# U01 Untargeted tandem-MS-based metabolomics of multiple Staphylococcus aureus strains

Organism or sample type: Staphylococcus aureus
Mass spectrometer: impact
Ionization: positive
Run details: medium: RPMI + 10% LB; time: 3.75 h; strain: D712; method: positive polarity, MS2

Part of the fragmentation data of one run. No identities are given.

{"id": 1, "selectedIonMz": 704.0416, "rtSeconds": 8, "mz": [644.003, 602.020, 645.008, 646.028, 644.934, 489.797], "h": [100, 11, 11, 5, 4, 4]}

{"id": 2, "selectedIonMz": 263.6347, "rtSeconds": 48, "mz": [110.071, 227.113, 84.044, 209.102, 143.117, 111.072, 93.044, 181.106, 228.116, 245.134, 178.135, 156.075, 95.060], "h": [100, 23, 15, 10, 9, 8, 8, 6, 5, 4, 4, 4, 3]}

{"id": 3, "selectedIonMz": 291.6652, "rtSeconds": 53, "mz": [129.102, 240.134, 215.141, 84.081, 84.043, 129.063, 241.138, 195.107, 130.069, 240.105, 222.124, 194.134, 227.144, 250.117, 157.094, 254.150, 101.111, 271.109, 146.954, 211.145, 178.063, 137.069, 193.095, 195.081, 136.073, 139.130, 175.117, 165.135], "h": [100, 49, 32, 28, 25, 16, 9, 9, 8, 8, 8, 7, 7, 6, 6, 6, 6, 6, 6, 6, 5, 5, 5, 5, 5, 5, 5, 5]}

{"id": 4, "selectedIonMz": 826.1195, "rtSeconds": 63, "mz": [622.029, 188.070, 623.033, 205.096, 189.072], "h": [100, 35, 15, 10, 4]}

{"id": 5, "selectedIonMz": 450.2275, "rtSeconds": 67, "mz": [322.178, 405.208, 225.120, 323.179, 433.210, 266.109, 406.208, 406.256, 434.208, 405.143, 169.063, 188.074, 267.110, 138.048, 130.061, 433.274, 304.152, 226.125, 158.088, 276.168, 322.104, 171.056, 225.070, 227.104, 389.184, 207.118, 129.094, 80.973], "h": [100, 92, 44, 26, 20, 19, 14, 12, 12, 11, 11, 9, 9, 8, 7, 7, 7, 7, 7, 6, 6, 6, 6, 6, 6, 5, 5, 5]}

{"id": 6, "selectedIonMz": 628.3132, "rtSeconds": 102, "mz": [244.164, 628.315, 314.115, 226.153, 147.110, 315.201, 245.169, 104.051, 129.100, 315.118, 238.119, 385.150, 169.097], "h": [100, 85, 40, 14, 10, 10, 10, 9, 8, 8, 5, 4, 4]}

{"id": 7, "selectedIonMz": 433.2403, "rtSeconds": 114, "mz": [433.243, 336.189, 239.138, 138.050, 235.103, 337.190, 405.243, 240.138, 237.118, 338.198, 150.055, 389.243, 247.116, 236.106], "h": [100, 53, 16, 15, 10, 9, 5, 3, 2, 2, 2, 2, 2, 2]}

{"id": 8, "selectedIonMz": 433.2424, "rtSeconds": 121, "mz": [433.244, 336.187, 239.137, 337.196, 235.134, 171.073, 216.925, 227.066, 235.102, 187.089, 317.080, 84.083, 99.093, 344.157, 112.084, 143.116, 183.126, 240.130, 266.069, 140.070, 349.105, 387.146, 150.054, 154.984, 175.105, 325.154, 128.106, 159.111], "h": [100, 48, 22, 7, 5, 5, 5, 5, 4, 4, 4, 4, 4, 4, 4, 4, 4, 4, 4, 4, 3, 3, 3, 3, 3, 3, 3, 3]}

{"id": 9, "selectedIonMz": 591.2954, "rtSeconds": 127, "mz": [223.152, 332.142, 251.147, 235.088, 591.295, 110.070, 333.150, 424.707, 185.091, 178.139, 157.095, 386.210, 361.199, 224.152, 138.063, 187.105, 362.202, 318.662, 522.213, 367.195, 379.201, 240.124, 582.281, 227.097, 583.291, 158.099, 407.156, 310.171], "h": [100, 78, 66, 58, 40, 35, 32, 30, 30, 27, 24, 23, 22, 22, 21, 21, 19, 19, 19, 18, 18, 17, 15, 15, 14, 14, 14, 14]}

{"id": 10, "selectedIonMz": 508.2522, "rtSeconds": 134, "mz": [110.069, 227.114, 508.258, 391.207, 419.211, 156.072, 166.063, 228.119, 209.105, 392.216, 237.095, 234.125, 240.140, 254.149, 437.212, 375.213, 265.119, 138.066, 111.075, 267.131, 420.211, 290.135, 213.090, 223.246, 490.243, 169.057, 169.134, 213.119], "h": [100, 68, 55, 41, 29, 17, 16, 14, 14, 14, 9, 9, 8, 8, 8, 7, 7, 7, 7, 7, 6, 6, 6, 6, 6, 6, 6, 5]}

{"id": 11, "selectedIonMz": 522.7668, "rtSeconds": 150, "mz": [332.144, 235.091, 240.135, 129.101, 484.203, 472.240, 245.075, 373.170, 242.146, 131.117, 239.147, 444.242, 148.060, 185.091, 333.149, 225.123, 314.136, 157.095, 470.227, 130.051, 199.068, 344.144, 483.212, 391.729, 110.071, 208.098, 369.174, 351.174], "h": [100, 63, 51, 50, 34, 30, 30, 30, 30, 29, 28, 25, 25, 21, 19, 18, 16, 15, 13, 12, 12, 12, 11, 11, 11, 11, 11, 11]}

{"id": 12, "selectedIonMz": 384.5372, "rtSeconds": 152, "mz": [110.071, 266.125, 155.092, 259.133, 235.121, 363.179, 249.098, 207.125, 217.119, 267.131, 315.149, 237.122, 183.149, 301.152, 345.164, 101.072, 300.143, 221.104, 248.113, 129.103, 328.138, 209.095, 252.147, 364.182, 191.081, 314.170, 208.105, 166.059], "h": [100, 82, 43, 43, 41, 38, 35, 27, 22, 17, 16, 16, 15, 13, 12, 10, 10, 10, 9, 9, 9, 8, 8, 8, 8, 7, 7, 6]}

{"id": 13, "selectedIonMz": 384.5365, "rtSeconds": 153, "mz": [110.071, 266.126, 155.093, 235.119, 259.132, 363.177, 207.125, 249.098, 217.118, 315.151, 237.123, 209.090, 248.114, 183.150, 267.129, 84.045, 238.126, 221.104, 296.163, 202.112, 318.154, 328.141, 166.060, 346.148, 345.171, 101.072, 208.106, 364.183], "h": [100, 68, 59, 42, 34, 31, 27, 26, 15, 15, 12, 12, 11, 10, 10, 9, 9, 8, 8, 8, 8, 7, 7, 7, 7, 7, 7, 7]}

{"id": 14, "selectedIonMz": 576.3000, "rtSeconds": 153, "mz": [314.169, 217.117, 266.123, 363.176, 235.116, 110.070, 315.169, 249.097, 155.092, 500.235, 428.213, 259.135, 573.315, 331.162, 419.719, 218.118, 364.176, 183.148, 545.315, 405.718, 576.291, 226.119, 245.129, 120.080, 391.172, 207.120, 267.124, 420.215], "h": [100, 82, 45, 40, 36, 25, 24, 19, 17, 17, 15, 13, 12, 12, 10, 10, 9, 9, 9, 8, 8, 8, 7, 7, 7, 6, 6, 6]}

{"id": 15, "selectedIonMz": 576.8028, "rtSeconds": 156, "mz": [314.170, 217.118, 363.176, 266.125, 235.119, 155.093, 315.171, 428.214, 573.311, 110.071, 331.161, 500.230, 419.718, 259.135, 405.722, 183.150, 249.097, 420.224, 218.122, 391.172, 245.125, 226.118, 236.122, 207.125, 575.283, 468.244, 339.202, 364.181], "h": [100, 81, 37, 34, 31, 22, 19, 16, 13, 13, 11, 10, 10, 10, 9, 9, 9, 8, 8, 7, 7, 6, 6, 6, 6, 6, 6, 5]}

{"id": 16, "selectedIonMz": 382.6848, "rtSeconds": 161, "mz": [110.070, 266.124, 155.092, 259.137, 235.119, 244.166, 363.174, 207.123, 345.162, 315.159, 249.095, 217.126, 183.150, 101.072, 237.118, 217.113, 167.082, 181.098, 219.105, 248.113, 166.059, 130.084, 318.158, 267.133, 199.107, 178.049, 129.101, 208.112], "h": [100, 93, 64, 42, 36, 33, 28, 22, 22, 20, 18, 18, 18, 18, 17, 17, 16, 16, 15, 14, 14, 13, 12, 12, 12, 11, 11, 11]}

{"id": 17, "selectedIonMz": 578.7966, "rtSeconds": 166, "mz": [217.118, 314.170, 235.120, 218.121, 209.091, 226.117, 266.124, 155.092, 315.152, 337.150, 578.788, 110.072, 363.175, 469.204, 244.126, 354.182, 428.215, 243.140, 500.231, 420.214, 429.222, 198.125, 331.157, 231.093, 452.184, 183.150, 481.225, 249.104], "h": [100, 39, 15, 13, 13, 13, 12, 12, 11, 11, 9, 8, 8, 7, 7, 7, 6, 5, 5, 5, 5, 5, 5, 5, 4, 4, 4, 4]}

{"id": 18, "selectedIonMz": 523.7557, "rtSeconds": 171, "mz": [217.118, 394.156, 348.148, 110.071, 376.139, 170.046, 314.171, 227.111, 129.103, 231.101, 244.129, 133.061, 395.170, 120.080, 228.124, 219.103, 394.084, 181.127, 209.103, 218.115, 183.139, 349.152, 490.283, 396.163, 211.142, 199.109, 187.104, 182.037], "h": [100, 95, 46, 44, 43, 39, 37, 29, 28, 28, 25, 21, 19, 18, 17, 15, 14, 13, 13, 13, 12, 12, 12, 11, 11, 11, 11, 11]}

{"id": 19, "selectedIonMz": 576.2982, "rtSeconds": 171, "mz": [217.122, 314.169, 428.206, 331.162, 235.121, 266.124, 363.175, 245.129, 226.118, 155.092, 315.165, 110.070, 576.295, 218.126, 429.225, 500.248, 234.106, 419.733, 216.102, 215.146, 332.172, 156.094, 471.216, 259.134, 249.092, 120.087, 198.132, 313.154], "h": [100, 83, 69, 60, 52, 39, 35, 31, 30, 19, 19, 19, 19, 18, 18, 15, 14, 13, 13, 13, 12, 12, 12, 12, 11, 11, 11, 10]}

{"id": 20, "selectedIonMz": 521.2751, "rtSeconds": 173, "mz": [245.112, 217.117, 129.102, 201.121, 229.118, 246.112, 259.092, 199.104, 215.139, 231.097, 102.054, 171.110, 358.163, 443.210, 394.160, 110.068, 359.118, 230.110, 314.169, 244.096, 197.130, 327.199, 241.080, 226.119, 209.097, 213.080, 295.088, 242.193], "h": [100, 50, 45, 32, 25, 18, 14, 12, 10, 10, 10, 9, 9, 8, 8, 7, 7, 7, 7, 6, 6, 6, 6, 6, 6, 5, 5, 5]}

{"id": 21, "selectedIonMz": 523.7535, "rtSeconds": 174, "mz": [217.118, 110.071, 129.101, 245.114, 227.116, 244.093, 244.124, 201.123, 133.060, 231.098, 229.117, 359.120, 314.170, 226.117, 217.071, 130.048, 246.115, 443.213, 474.209, 394.162, 102.055, 209.095, 199.105, 344.179, 456.204, 487.220, 198.092, 185.124], "h": [100, 37, 33, 30, 28, 22, 19, 15, 14, 13, 12, 9, 9, 8, 7, 7, 7, 7, 7, 6, 6, 6, 6, 6, 6, 5, 5, 5]}

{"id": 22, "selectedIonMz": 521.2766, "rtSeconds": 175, "mz": [217.118, 245.116, 129.101, 201.122, 259.094, 133.060, 110.070, 199.110, 227.108, 226.106, 244.129, 86.093, 229.120, 244.097, 197.133, 227.078, 84.080, 102.056, 394.168, 148.059, 218.122, 230.120, 231.097, 248.109, 129.066, 171.104, 215.138, 314.171], "h": [100, 53, 53, 26, 24, 23, 21, 19, 16, 15, 15, 14, 14, 13, 13, 13, 12, 11, 10, 10, 10, 10, 9, 9, 9, 9, 9, 9]}

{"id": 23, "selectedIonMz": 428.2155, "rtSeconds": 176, "mz": [269.105, 397.161, 217.117, 110.069, 266.124, 380.173, 363.178, 166.057, 235.123, 324.656, 302.143, 155.091, 183.148, 241.110, 101.069, 252.078, 296.162, 391.171, 207.126, 314.173, 196.090, 314.658, 267.127, 208.105, 316.139, 270.115, 380.671, 398.169], "h": [100, 84, 79, 77, 66, 54, 49, 47, 46, 46, 46, 45, 34, 33, 30, 30, 29, 25, 25, 22, 22, 22, 21, 20, 20, 20, 20, 20]}

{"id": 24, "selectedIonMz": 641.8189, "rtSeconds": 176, "mz": [314.169, 217.114, 269.104, 235.117, 397.166, 380.160, 315.169, 266.126, 212.105, 363.167, 244.127, 215.134, 485.227, 195.111, 428.701, 573.316, 380.666, 183.147, 485.758, 429.172, 130.046, 391.186, 327.158, 366.168, 474.211, 545.337, 346.146, 471.235], "h": [100, 86, 34, 26, 24, 20, 20, 16, 15, 15, 14, 13, 12, 12, 12, 11, 10, 10, 9, 9, 8, 8, 8, 8, 7, 7, 7, 6]}

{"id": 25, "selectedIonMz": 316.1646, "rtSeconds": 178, "mz": [272.132, 183.122, 200.148, 213.086, 112.084, 227.111, 255.106, 273.135, 195.074, 141.099, 157.107, 185.089, 140.078, 212.102, 209.102, 229.152], "h": [100, 28, 26, 23, 20, 17, 15, 14, 12, 8, 7, 6, 6, 5, 3, 3]}

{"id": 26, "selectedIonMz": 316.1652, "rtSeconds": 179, "mz": [272.133, 213.088, 200.150, 273.134, 183.122, 255.113, 227.112, 112.085, 129.100, 195.076, 157.105, 120.079, 84.080, 185.089, 153.072, 222.122, 104.052, 258.157, 84.045, 184.138, 175.114, 214.089, 229.148, 141.092, 210.091, 98.060, 240.135, 230.117], "h": [100, 42, 28, 22, 19, 18, 16, 13, 13, 12, 9, 8, 8, 7, 7, 7, 6, 5, 5, 5, 5, 5, 4, 4, 4, 4, 4, 4]}

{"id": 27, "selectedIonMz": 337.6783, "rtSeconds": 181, "mz": [244.128, 147.075, 233.127, 143.117, 130.048, 136.074, 227.101, 245.131, 261.122, 234.130, 228.104, 84.044, 171.111, 137.077, 148.078, 198.126, 131.050, 115.085, 101.069, 197.131, 144.122], "h": [100, 62, 56, 49, 47, 45, 33, 11, 10, 10, 6, 6, 6, 5, 5, 4, 4, 4, 3, 3, 3]}

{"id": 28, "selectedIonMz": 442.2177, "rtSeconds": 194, "mz": [203.103, 110.069, 235.119, 245.077, 129.101, 102.056, 140.068, 116.068, 217.079, 227.066, 295.094, 244.128, 156.075, 253.130, 226.114, 166.059, 197.125, 199.074, 176.118, 230.112, 356.102, 213.121, 231.100, 186.121, 217.117, 181.062, 213.089, 251.149], "h": [100, 80, 77, 71, 70, 65, 65, 58, 57, 52, 50, 46, 43, 42, 33, 33, 32, 32, 31, 29, 29, 28, 28, 27, 27, 27, 27, 27]}

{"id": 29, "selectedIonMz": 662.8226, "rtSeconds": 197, "mz": [203.100, 662.821, 231.097, 245.074, 235.116, 110.069, 346.125, 253.128, 140.070, 605.291, 398.115, 622.031, 244.132, 251.150, 475.166, 227.064, 173.127, 606.290, 102.050, 358.155, 328.110, 347.130, 511.195, 661.289, 129.099, 156.078, 217.082, 372.191], "h": [100, 90, 57, 49, 42, 39, 34, 31, 27, 21, 21, 20, 20, 18, 18, 17, 17, 16, 15, 15, 15, 14, 14, 14, 13, 13, 13, 13]}

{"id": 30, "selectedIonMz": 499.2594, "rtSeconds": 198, "mz": [217.118, 474.209, 346.151, 363.179, 314.167, 446.212, 475.212, 191.081, 110.070, 266.125, 347.153, 318.160, 155.090, 218.121, 209.094, 181.096, 302.161, 315.175, 447.219, 169.134, 364.189, 296.162, 199.110, 476.232, 272.140, 328.680, 345.166, 456.200], "h": [100, 85, 54, 45, 43, 25, 25, 21, 19, 14, 14, 12, 12, 11, 9, 9, 9, 9, 8, 8, 7, 7, 6, 6, 6, 5, 5, 5]}

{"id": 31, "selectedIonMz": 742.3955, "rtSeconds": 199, "mz": [742.403, 284.124, 496.283, 383.197, 397.207, 468.287, 643.336, 369.213, 595.340, 384.195, 169.137, 567.355, 398.208, 355.197, 155.077, 197.131, 285.128, 644.335, 247.130, 254.153, 497.292, 300.154, 399.212, 213.161, 469.284, 148.059, 256.125, 497.254], "h": [100, 80, 62, 60, 47, 42, 34, 25, 18, 15, 14, 12, 12, 12, 11, 11, 11, 11, 11, 10, 9, 9, 8, 7, 7, 7, 7, 6]}

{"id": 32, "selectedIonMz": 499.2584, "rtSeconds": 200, "mz": [474.206, 217.118, 314.170, 363.176, 346.152, 446.207, 475.205, 191.082, 110.072, 155.090, 218.118, 266.127, 181.098, 296.159, 318.148, 209.093, 195.109, 347.162, 199.104, 315.174, 302.160, 447.215, 328.677, 364.181, 347.142, 240.130, 208.110, 238.131], "h": [100, 86, 51, 50, 48, 30, 23, 22, 19, 16, 16, 14, 12, 12, 11, 11, 8, 8, 8, 8, 7, 7, 7, 7, 6, 6, 6, 5]}

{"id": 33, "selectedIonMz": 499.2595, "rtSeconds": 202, "mz": [217.117, 474.214, 314.169, 363.174, 346.153, 191.075, 129.097, 199.100, 446.223, 215.144, 475.220, 110.071, 155.084, 195.107, 244.144, 272.135, 171.075, 302.150, 183.157, 213.129, 297.159, 227.101, 167.080, 318.167, 126.054, 240.130, 328.687, 226.105], "h": [100, 60, 38, 35, 35, 34, 26, 20, 19, 17, 16, 15, 14, 11, 11, 9, 9, 9, 8, 8, 8, 8, 8, 7, 7, 7, 7, 7]}

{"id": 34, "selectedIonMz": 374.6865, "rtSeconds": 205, "mz": [244.162, 167.079, 185.089, 147.110, 217.131, 226.152, 130.083, 120.078, 233.093, 129.099, 245.165, 122.058, 140.068, 245.125, 104.049, 168.081, 84.043, 102.052, 209.125, 218.135, 84.080, 186.094, 139.080, 195.073, 94.063, 227.137, 227.150], "h": [100, 86, 42, 41, 34, 22, 18, 17, 16, 15, 11, 11, 10, 10, 9, 7, 6, 6, 5, 5, 5, 5, 4, 4, 3, 3, 3]}

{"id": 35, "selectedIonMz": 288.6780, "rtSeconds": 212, "mz": [110.070, 178.132, 223.155, 116.073, 251.149, 206.127, 95.057, 111.072, 179.140, 138.062, 156.097, 166.057, 136.084, 224.158, 155.087, 183.143, 151.084, 235.130, 235.115, 86.089], "h": [100, 58, 51, 19, 18, 12, 10, 10, 6, 6, 5, 5, 5, 5, 4, 4, 4, 3, 3, 3]}

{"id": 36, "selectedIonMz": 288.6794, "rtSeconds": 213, "mz": [110.070, 178.132, 223.151, 116.068, 251.147, 224.166, 138.063, 179.124, 224.142, 111.076, 206.122, 83.061, 233.136], "h": [100, 50, 37, 12, 10, 7, 6, 6, 5, 5, 4, 4, 3]}

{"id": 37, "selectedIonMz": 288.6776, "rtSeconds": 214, "mz": [110.071, 178.133, 223.148, 251.144, 116.069, 111.072, 206.124, 224.151, 179.134, 95.065, 252.147, 234.132, 155.089, 138.057, 251.185, 93.043, 234.116], "h": [100, 56, 42, 22, 17, 10, 8, 7, 7, 6, 4, 4, 3, 3, 3, 3, 3]}

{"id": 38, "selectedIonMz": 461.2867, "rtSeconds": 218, "mz": [263.136, 229.152, 110.069, 223.149, 360.189, 178.129, 251.142, 169.130, 157.096, 205.097, 264.148, 361.183, 230.145, 183.154, 120.079, 215.137, 245.146, 197.117, 217.131, 348.216, 211.144, 252.154, 349.190, 217.110, 302.185, 224.143, 433.285, 233.095], "h": [100, 81, 62, 60, 54, 46, 44, 36, 33, 24, 19, 19, 17, 17, 16, 15, 12, 11, 11, 9, 9, 9, 9, 9, 9, 9, 9, 8]}

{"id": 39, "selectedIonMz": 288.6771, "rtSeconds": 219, "mz": [110.072, 178.134, 223.156, 116.070, 251.151, 224.157, 206.133, 179.138, 111.075, 95.061, 138.068, 93.047], "h": [100, 57, 40, 19, 12, 6, 6, 6, 6, 5, 4, 4]}

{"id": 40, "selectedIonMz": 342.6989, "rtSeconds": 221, "mz": [215.136, 243.132, 86.095, 213.084, 216.144, 230.109, 102.052, 197.131, 133.058, 244.137, 183.148, 170.110, 211.141, 231.110, 314.195, 116.034], "h": [100, 63, 31, 22, 15, 11, 9, 9, 6, 6, 6, 5, 4, 3, 3, 3]}

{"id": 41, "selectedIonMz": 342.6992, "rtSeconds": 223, "mz": [215.136, 243.132, 86.093, 213.089, 216.143, 197.126, 230.105, 244.131, 183.151, 102.054, 129.065, 215.072, 152.101, 185.168, 244.164, 267.102, 120.080, 285.116, 133.051, 196.070, 268.116, 249.125, 116.033, 170.105, 231.126, 171.114, 185.099, 226.123], "h": [100, 92, 24, 21, 19, 15, 13, 11, 11, 7, 6, 6, 5, 5, 5, 5, 4, 4, 4, 4, 4, 4, 4, 4, 4, 3, 3, 3]}

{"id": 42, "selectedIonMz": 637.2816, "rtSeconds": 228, "mz": [229.155, 314.168, 217.120, 326.203, 183.148, 315.175, 230.153, 213.090, 171.079, 219.079, 413.247, 167.084, 211.133, 261.092, 296.155, 181.099, 244.124, 230.119, 284.124, 391.227, 167.119, 186.120, 201.115, 202.080, 419.249, 409.212, 345.114, 244.173], "h": [100, 73, 42, 25, 19, 17, 14, 12, 11, 10, 9, 9, 8, 8, 8, 8, 8, 7, 6, 6, 6, 6, 6, 6, 5, 5, 5, 5]}

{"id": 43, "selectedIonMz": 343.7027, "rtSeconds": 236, "mz": [214.127, 169.104, 197.100, 112.085, 229.152, 186.131, 217.129, 155.080, 127.083, 311.176, 154.093, 157.108, 120.078, 170.108, 215.134, 156.080, 113.069, 179.090, 310.200, 230.158, 198.104, 183.147, 214.180, 172.106, 115.088, 140.078, 274.149, 293.170], "h": [100, 70, 55, 49, 38, 36, 33, 30, 27, 14, 13, 13, 10, 9, 9, 9, 8, 7, 7, 7, 7, 7, 7, 6, 6, 6, 6, 6]}

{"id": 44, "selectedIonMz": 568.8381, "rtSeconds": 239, "mz": [230.112, 226.117, 468.244, 339.200, 213.086, 231.115, 469.245, 198.121, 129.101, 133.060, 553.331, 227.120, 243.134, 340.206, 440.254, 115.087], "h": [100, 34, 28, 18, 16, 11, 7, 6, 5, 5, 4, 4, 4, 4, 4, 3]}

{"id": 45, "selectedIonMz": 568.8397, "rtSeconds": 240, "mz": [230.113, 226.119, 468.247, 339.203, 213.087, 231.118, 198.124, 129.103, 469.249, 133.062, 243.139, 227.122, 115.087, 340.206, 440.255, 553.334, 311.206, 197.127], "h": [100, 42, 35, 22, 20, 11, 10, 9, 9, 7, 6, 6, 5, 4, 4, 4, 3, 3]}

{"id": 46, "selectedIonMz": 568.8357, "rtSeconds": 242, "mz": [230.113, 226.120, 468.246, 339.201, 213.087, 231.116, 198.124, 129.102, 469.252, 133.061, 243.138, 227.124, 115.086, 197.127, 440.250, 214.090, 340.202, 186.125, 553.340, 567.311, 329.179], "h": [100, 40, 29, 24, 22, 11, 10, 9, 9, 6, 6, 6, 4, 4, 4, 4, 3, 3, 3, 3, 3]}

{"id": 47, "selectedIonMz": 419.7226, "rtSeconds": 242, "mz": [155.082, 230.114, 183.149, 217.135, 245.129, 337.224, 252.132, 213.086, 399.191, 127.086, 240.165, 120.081, 218.136, 184.152, 156.078, 231.118, 133.058, 365.216, 211.145, 253.149, 188.145, 400.206, 224.128, 338.212, 138.125, 302.145, 338.253, 285.194], "h": [100, 84, 67, 63, 40, 39, 36, 31, 23, 21, 19, 12, 10, 10, 9, 9, 9, 7, 7, 7, 7, 6, 6, 6, 6, 6, 6, 5]}

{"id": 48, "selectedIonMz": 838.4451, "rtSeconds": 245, "mz": [838.448, 594.327, 365.218, 337.224, 230.113, 595.325, 609.345, 252.135, 245.125, 183.147, 366.223, 338.227, 577.305, 155.079, 610.344, 217.131, 581.333, 741.388, 399.198, 440.243, 596.344, 821.429, 512.286, 497.275, 462.257, 578.296, 342.184, 367.213], "h": [100, 89, 57, 48, 34, 26, 25, 15, 13, 13, 12, 10, 9, 8, 7, 7, 7, 6, 5, 5, 4, 4, 4, 4, 4, 3, 3, 3]}

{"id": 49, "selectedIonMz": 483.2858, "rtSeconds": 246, "mz": [215.138, 183.149, 211.143, 308.197, 409.234, 294.175, 230.119, 391.234, 126.056, 212.159, 365.215, 426.264, 167.083, 216.141, 199.107, 316.193, 142.125, 197.128, 228.138, 86.090, 195.107, 283.130, 313.164, 312.198, 422.245, 426.237, 155.064, 184.151], "h": [100, 34, 32, 24, 20, 19, 18, 17, 15, 14, 14, 13, 13, 11, 11, 11, 10, 10, 9, 9, 9, 9, 9, 8, 8, 8, 7, 7]}

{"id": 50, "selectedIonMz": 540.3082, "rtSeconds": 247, "mz": [215.140, 200.142, 155.117, 183.115, 308.203, 391.235, 183.147, 211.148, 228.136, 141.104, 537.285, 216.149, 195.117, 409.236, 312.197, 294.178, 426.274, 201.141, 230.115, 126.057, 167.120, 309.197, 316.186, 169.139, 520.293, 422.238, 410.235, 519.289], "h": [100, 94, 21, 18, 17, 17, 17, 16, 15, 15, 13, 13, 12, 11, 10, 10, 9, 9, 8, 7, 7, 6, 6, 6, 6, 6, 5, 5]}

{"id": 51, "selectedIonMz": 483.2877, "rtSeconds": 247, "mz": [215.138, 183.145, 211.141, 308.193, 195.116, 409.234, 391.239, 184.157, 155.085, 230.108, 167.113, 98.053, 212.151, 184.113, 272.141, 313.158, 199.112, 101.062, 336.193, 202.120, 412.239, 197.142, 426.257, 381.256, 302.152, 326.190, 288.162, 126.050], "h": [100, 33, 28, 21, 17, 16, 15, 11, 10, 9, 9, 8, 8, 8, 7, 7, 7, 7, 6, 6, 6, 6, 6, 6, 6, 6, 6, 6]}
